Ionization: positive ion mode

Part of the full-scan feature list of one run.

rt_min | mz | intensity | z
3.97 | 100.013 | 4.1e0 | -
3.98 | 141.963 | 3.6e1 | -
3.99 | 111.022 | 2.8e1 | -
4.01 | 149.028 | 6.1e0 | -
4.02 | 191.146 | 2.6e1 | -
4.02 | 110.022 | 1.4e1 | -
4.02 | 131.979 | 4.1e0 | -
4.03 | 442.143 | 2.0e1 | -
4.03 | 131.973 | 6.1e0 | -
4.03 | 102.126 | 3.9e0 | -
4.06 | 957.146 | 2.6e1 | -
4.07 | 171.998 | 1.4e1 | -
4.08 | 787.244 | 2.1e1 | -
4.08 | 439.008 | 1.8e1 | -
4.08 | 102.091 | 5.1e0 | -
4.09 | 171.993 | 8.0e0 | -
4.11 | 612.178 | 2.3e1 | -
4.13 | 151.044 | 2.9e1 | -
4.13 | 186.965 | 2.5e1 | -
4.13 | 169.980 | 7.1e0 | -
4.14 | 182.991 | 8.1e0 | -
4.14 | 340.078 | 2.8e1 | -
4.14 | 102.015 | 6.7e0 | -
4.14 | 149.950 | 4.1e0 | -
4.15 | 1183.244 | 3.6e1 | 1
4.15 | 158.004 | 1.5e1 | -
4.15 | 114.975 | 9.1e0 | -
4.16 | 619.085 | 3.2e1 | -
4.16 | 330.554 | 2.9e1 | -
4.16 | 664.083 | 2.8e1 | -
4.17 | 900.643 | 9.1e0 | 2
4.18 | 179.064 | 4.1e0 | -
4.20 | 145.935 | 1.0e1 | -
4.20 | 159.101 | 7.6e0 | -
4.20 | 139.019 | 4.1e0 | -
4.25 | 186.964 | 2.4e1 | -
4.25 | 202.960 | 3.0e0 | -
4.26 | 115.966 | 8.1e0 | -
4.27 | 156.967 | 7.1e0 | -
4.28 | 595.723 | 1.9e1 | -
